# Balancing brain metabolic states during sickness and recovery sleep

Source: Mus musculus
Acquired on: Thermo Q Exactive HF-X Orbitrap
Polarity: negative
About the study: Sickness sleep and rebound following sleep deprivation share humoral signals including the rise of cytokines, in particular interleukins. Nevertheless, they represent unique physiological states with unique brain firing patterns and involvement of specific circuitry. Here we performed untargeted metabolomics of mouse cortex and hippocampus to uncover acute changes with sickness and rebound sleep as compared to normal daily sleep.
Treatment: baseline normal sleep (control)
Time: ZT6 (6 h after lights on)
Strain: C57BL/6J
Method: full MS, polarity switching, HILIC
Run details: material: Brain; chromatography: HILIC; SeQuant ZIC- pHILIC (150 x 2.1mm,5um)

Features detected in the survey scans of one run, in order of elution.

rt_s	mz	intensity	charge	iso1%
976	234.8943	9.8e5	-	-
976	174.9522	7.9e5	-	-
976	608.8047	6.2e5	-	-
976	470.7959	2.7e5	-	-
976	296.8945	2.6e5	-	-
976	646.7607	2.6e5	-	-
976	252.9049	2.5e5	-	-
976	220.8870	1.9e5	-	-
976	666.8176	1.7e5	-	-
976	668.7426	1.7e5	-	-
976	765.7909	1.6e5	-	-
976	688.7998	1.3e5	-	-
977	116.9594	1.4e6	-	-
977	299.8632	2.0e5	-	-
978	586.8225	1.1e6	1	6
978	290.8608	2.6e5	-	-
978	655.8270	1.7e5	-	-
979	448.8141	5.5e5	-	-
979	624.7785	3.9e5	-	-
979	250.8682	3.7e5	-	-
979	312.8687	1.9e5	-	-
979	72.9696	1.8e5	-	-
979	567.8446	1.7e5	-	-
981	84.0090	1.5e6	-	-
981	116.9594	1.4e6	-	-
981	160.9492	1.2e6	-	-
981	426.8320	6.3e5	-	-
981	139.9754	3.5e5	-	-
981	156.9494	1.8e5	-	-
981	95.9856	1.5e5	-	-
981	800.7436	1.4e5	-	-
982	219.1752	2.7e6	-	-
982	73.0294	1.9e6	-	-
982	388.8763	1.5e6	-	-
982	602.7967	3.7e5	-	-
982	762.7873	3.1e5	-	-
982	174.9494	2.9e5	-	-
982	740.8055	2.3e5	-	-
982	751.7963	1.5e5	-	-
982	556.8529	1.4e5	-	-
983	94.9902	2.7e6	-	-
983	171.1390	1.4e6	-	-
983	564.8404	1.3e6	1	7
983	174.9521	1.0e6	-	-
983	115.0399	9.2e5	1	8
983	174.9751	7.9e5	-	-
983	732.8182	2.1e5	-	-
983	644.8358	1.9e5	-	-
983	743.8090	1.5e5	-	-
984	174.9732	4.7e5	-	-
984	174.9140	1.6e5	-	-
985	174.9692	2.2e5	-	-
985	820.8004	1.4e5	-	-
986	157.1232	4.0e6	-	-
986	94.9905	2.4e6	-	-
987	138.0195	3.8e6	-	-
987	174.9983	1.7e5	-	-
988	129.0919	2.4e6	-	-
990	809.8094	1.5e5	-	-
991	372.9023	3.6e6	-	-
991	84.0090	1.7e6	-	-
991	724.8320	7.0e5	-	-
991	176.9357	3.8e5	-	-
991	549.8697	1.4e5	-	-
992	96.9695	1.2e6	-	-
992	80.9649	1.7e5	-	-
993	174.9750	9.0e5	-	-
993	156.9614	2.8e5	-	-
993	636.8490	2.0e5	-	-
993	648.8214	1.9e5	-	-
993	736.8038	1.5e5	-	-
994	78.9590	3.4e6	-	-
994	89.0243	9.8e5	-	-
995	174.9735	4.9e5	-	-
996	236.9309	1.6e5	-	-
997	191.0196	5.4e5	-	-
997	174.9361	3.5e5	-	-
997	106.0409	2.2e5	-	-
997	83.0250	1.5e5	-	-
999	73.0294	1.9e6	-	-
999	84.0090	1.6e6	1	5
999	281.9337	1.6e5	-	-
1000	89.0243	1.1e6	1	3
1000	350.9076	2.9e5	-	-
1000	200.9530	2.4e5	-	-
1000	812.8134	2.3e5	-	-
1000	572.8120	2.2e5	-	-
1000	625.8578	1.8e5	-	-
1000	714.8219	1.6e5	-	-
1000	824.7871	1.5e5	-	-
1001	548.8664	3.0e6	-	-
1001	549.8479	1.6e5	-	-
1001	350.9038	1.3e5	-	-
1002	196.9384	3.7e6	-	-
1002	713.8404	3.5e5	-	-
1002	350.9753	2.1e5	-	-
1002	379.8294	2.0e5	-	-
1002	550.8705	1.3e5	-	-
1003	78.9590	3.4e6	-	-
1003	900.7964	2.6e5	-	-
1003	901.7777	2.3e5	-	-
1003	94.9928	2.2e5	-	-
1003	215.9372	1.4e5	-	-
1004	157.1232	3.9e6	-	-
1004	219.1753	2.7e6	-	-
1004	725.8137	2.1e5	-	-
1005	93.0345	3.8e6	-	-
1005	174.9981	1.7e5	-	-
1006	121.0294	4.0e6	-	-
1006	176.9606	1.7e6	-	-
1006	171.1390	1.4e6	-	-
1008	174.9524	1.2e6	-	-
1008	350.9090	3.4e5	-	-
1008	175.6324	1.5e5	-	-
1009	138.0195	3.9e6	-	-
1009	94.9902	2.8e6	-	-
1009	129.0920	2.4e6	-	-
1009	89.0243	1.2e6	-	-
1011	87.0451	3.1e6	-	-
1011	174.9635	4.5e5	-	-
1011	174.9694	2.7e5	-	-
1011	145.0505	2.0e5	-	-
1011	156.9519	1.4e5	-	-
1012	78.9590	3.4e6	-	-
1012	274.8819	1.3e6	-	-
1012	174.9736	6.1e5	-	-
1012	813.7960	2.7e5	-	-
1012	275.8818	2.0e5	-	-
1013	196.9385	3.4e6	-	-
1013	94.9904	2.5e6	-	-
1013	96.9695	1.4e6	-	-
1013	352.9246	1.0e6	-	-
1013	174.9750	9.8e5	-	-
1013	156.9616	3.3e5	-	-
1013	350.9720	2.1e5	-	-
1014	272.9240	1.2e6	-	-
1014	106.0410	2.4e5	-	-
1014	352.8996	1.7e5	-	-
1015	87.7311	3.7e5	-	-
1015	156.9498	3.4e5	-	-
1015	350.9331	3.3e5	-	-
1015	87.7320	3.0e5	-	-
1015	256.9021	2.2e5	-	-
1015	350.8686	2.1e5	-	-
1017	138.0196	3.7e6	-	-
1017	350.9306	2.5e5	-	-
1018	175.6323	1.6e5	-	-
1018	80.9651	1.5e5	-	-
1019	174.9527	1.1e6	-	-
1019	174.9620	6.1e5	-	-
1019	332.9099	4.6e5	-	-
1019	350.9086	3.3e5	-	-
1019	156.9424	3.2e5	-	-
1019	174.9697	2.6e5	-	-
1019	174.9479	2.1e5	-	-
1019	156.9506	2.0e5	-	-
1020	889.8049	2.8e5	-	-
1021	96.9695	1.2e6	-	-
1021	145.0505	1.7e5	-	-
1021	710.8349	1.5e5	-	-
1022	157.1232	4.0e6	-	-
1022	129.0920	2.5e6	-	-
1022	171.1390	1.4e6	-	-
1023	93.0345	3.9e6	-	-
1023	138.0195	3.9e6	-	-
1023	143.1076	3.1e6	-	-
1023	87.0451	3.1e6	-	-
1025	84.0090	1.5e6	-	-
1025	96.9695	1.3e6	-	-
1025	174.9522	9.9e5	-	-
1025	158.9502	4.4e5	-	-
1025	156.9608	2.5e5	-	-
1026	78.9590	3.5e6	-	-
1026	73.0294	2.1e6	-	-
1026	166.9936	1.0e6	-	-
1027	174.9396	4.3e5	-	-
1027	801.8227	3.9e5	1	14
1027	156.9620	3.0e5	-	-
1028	121.0293	4.0e6	-	-
1028	219.1753	2.7e6	-	-
1028	171.1390	1.4e6	-	-
1029	174.9523	1.2e6	-	-
1029	115.0399	1.0e6	-	-
1029	350.9086	3.5e5	-	-
1031	174.9752	8.5e5	-	-
1031	156.9511	1.6e5	-	-
1034	128.0352	9.0e5	-	-
1035	129.0920	2.3e6	-	-
1035	878.8138	4.1e5	-	-
1035	80.9650	1.7e5	-	-
1035	912.7685	1.5e5	-	-
1036	527.8879	3.6e5	-	-
1037	84.0090	1.5e6	-	-
1037	138.9354	2.2e5	-	-
1038	121.0293	3.9e6	-	-
1038	966.7955	1.5e5	-	-
1039	174.9435	2.2e5	-	-
1040	87.4763	1.7e5	-	-
1041	318.8577	2.2e5	-	-
1043	174.9746	9.5e5	-	-
